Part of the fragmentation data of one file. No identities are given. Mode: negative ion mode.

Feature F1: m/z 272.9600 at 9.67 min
{"mzs": [228.9614, 158.9630, 114.9501],
 "intensities": [0.26, 1.00, 0.05]}

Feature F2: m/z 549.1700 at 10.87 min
{"mzs": [503.2061, 464.4867, 463.8833, 380.7339, 296.7913],
 "intensities": [1.00, 0.24, 0.02, 0.18, 0.04]}

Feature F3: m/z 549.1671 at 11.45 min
{"mzs": [503.1910],
 "intensities": [1.00]}

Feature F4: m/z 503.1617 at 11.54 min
{"mzs": [341.0720, 340.3941, 323.1321, 305.1538, 280.9553, 250.9070, 221.0340, 178.9861, 160.9706, 143.0668],
 "intensities": [0.22, 0.02, 0.39, 0.02, 0.05, 0.02, 0.90, 1.00, 0.16, 0.07]}

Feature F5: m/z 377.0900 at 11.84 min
{"mzs": [341.1431, 215.0195],
 "intensities": [1.00, 0.09]}

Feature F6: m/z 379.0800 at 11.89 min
{"mzs": [343.1216, 341.1231, 216.9516],
 "intensities": [0.10, 1.00, 0.08]}

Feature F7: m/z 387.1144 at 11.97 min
{"mzs": [341.1306],
 "intensities": [1.00]}

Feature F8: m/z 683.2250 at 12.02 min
{"mzs": [341.1198],
 "intensities": [1.00]}

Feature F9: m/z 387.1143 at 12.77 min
{"mzs": [341.1007],
 "intensities": [1.00]}

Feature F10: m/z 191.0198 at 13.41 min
{"mzs": [172.9532, 110.8926],
 "intensities": [0.22, 1.00]}

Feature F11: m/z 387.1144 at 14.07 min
{"mzs": [341.1180],
 "intensities": [1.00]}

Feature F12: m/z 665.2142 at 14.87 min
{"mzs": [485.2380, 442.8842, 425.0656, 383.1213, 341.0987, 323.1256, 221.1012],
 "intensities": [0.26, 0.13, 0.03, 1.00, 0.27, 0.04, 0.06]}

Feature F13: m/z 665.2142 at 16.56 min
{"mzs": [503.0156, 485.2563, 442.9737, 412.6854, 383.1200, 341.0105, 323.1166, 221.1531],
 "intensities": [0.04, 0.32, 0.13, 0.02, 1.00, 0.26, 0.04, 0.06]}

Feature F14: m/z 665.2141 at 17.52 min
{"mzs": [502.9805, 485.1913, 443.0610, 442.3960, 383.1277, 340.9661, 322.9904, 221.0645],
 "intensities": [0.04, 0.30, 0.10, 0.02, 1.00, 0.26, 0.05, 0.04]}

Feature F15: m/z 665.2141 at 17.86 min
{"mzs": [502.9249, 485.1915, 442.9910, 425.2106, 412.7102, 383.1143, 341.0224, 323.0867, 221.1356],
 "intensities": [0.03, 0.29, 0.14, 0.03, 0.03, 1.00, 0.21, 0.03, 0.03]}

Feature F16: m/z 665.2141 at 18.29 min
{"mzs": [502.9819, 485.1786, 442.9798, 425.1761, 383.1198, 341.0817, 323.1985, 280.8582, 221.0392],
 "intensities": [0.04, 0.31, 0.16, 0.02, 1.00, 0.29, 0.05, 0.02, 0.07]}

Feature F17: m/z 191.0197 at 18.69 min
{"mzs": [172.9624, 129.0045, 110.9577],
 "intensities": [0.19, 0.03, 1.00]}

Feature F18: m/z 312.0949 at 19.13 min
{"mzs": [265.9695, 134.0573],
 "intensities": [1.00, 0.47]}

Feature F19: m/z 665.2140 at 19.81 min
{"mzs": [502.9753, 485.2400, 442.8925, 383.1234, 341.0839, 322.9846, 221.0966],
 "intensities": [0.04, 0.26, 0.13, 1.00, 0.25, 0.03, 0.04]}

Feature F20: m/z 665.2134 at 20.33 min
{"mzs": [503.1949, 485.1386, 442.8744, 425.0125, 383.1235, 341.0344, 323.0624, 221.1024],
 "intensities": [0.04, 0.24, 0.17, 0.02, 1.00, 0.28, 0.05, 0.06]}

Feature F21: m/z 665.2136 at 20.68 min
{"mzs": [502.9682, 485.2664, 442.8563, 383.1313, 340.9268, 322.9884, 309.2426, 221.0822],
 "intensities": [0.04, 0.37, 0.15, 1.00, 0.25, 0.04, 0.04, 0.05]}

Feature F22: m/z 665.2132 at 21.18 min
{"mzs": [503.1928, 485.2618, 442.9612, 412.8860, 383.1184, 341.0432, 323.1909, 309.1934, 280.9458, 221.1777],
 "intensities": [0.02, 0.29, 0.13, 0.03, 1.00, 0.22, 0.03, 0.05, 0.02, 0.07]}

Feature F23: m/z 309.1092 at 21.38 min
{"mzs": [291.1159, 180.0839, 127.9684],
 "intensities": [0.84, 0.04, 1.00]}

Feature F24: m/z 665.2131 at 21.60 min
{"mzs": [502.9559, 485.2540, 442.9255, 383.1264, 341.0990, 323.0529, 311.0859, 309.1848, 305.2025, 220.9690],
 "intensities": [0.05, 0.23, 0.13, 1.00, 0.25, 0.05, 0.02, 0.06, 0.02, 0.06]}

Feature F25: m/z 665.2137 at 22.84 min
{"mzs": [502.9489, 485.1766, 442.9559, 413.2177, 383.1266, 340.9896, 323.0078, 309.2827, 221.0903],
 "intensities": [0.05, 0.36, 0.20, 0.03, 1.00, 0.29, 0.06, 0.02, 0.06]}

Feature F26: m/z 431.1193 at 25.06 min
{"mzs": [341.2591, 311.0722, 299.0431, 293.0717, 281.2354, 191.0724, 179.0419, 137.0115],
 "intensities": [0.03, 0.03, 0.19, 0.05, 0.04, 0.03, 0.10, 1.00]}

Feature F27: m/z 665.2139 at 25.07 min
{"mzs": [545.1921, 503.1568, 485.1429, 442.9374, 383.1085, 340.9439, 323.1121, 221.0467],
 "intensities": [0.04, 0.07, 0.25, 0.20, 1.00, 0.32, 0.09, 0.06]}

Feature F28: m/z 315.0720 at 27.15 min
{"mzs": [225.1314, 219.0609, 207.0676, 194.9596, 192.9846, 181.0284, 179.0575, 165.0553, 162.9980, 153.0178, 151.9156, 150.9252, 108.9943, 107.9361],
 "intensities": [0.06, 0.02, 0.02, 0.04, 0.02, 0.02, 0.02, 0.10, 0.10, 1.00, 0.32, 0.05, 0.07, 0.05]}

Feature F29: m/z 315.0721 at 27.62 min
{"mzs": [225.0674, 207.0060, 195.0614, 181.0569, 179.0141, 175.0534, 165.0480, 163.0499, 152.9468, 151.9548, 151.0563, 122.9573, 120.9948, 108.9447],
 "intensities": [0.06, 0.04, 0.03, 0.02, 0.03, 0.02, 0.12, 0.11, 1.00, 0.38, 0.09, 0.02, 0.02, 0.09]}

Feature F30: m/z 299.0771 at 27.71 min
{"mzs": [136.9394, 92.9580],
 "intensities": [1.00, 0.05]}

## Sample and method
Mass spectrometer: LTQ-FT
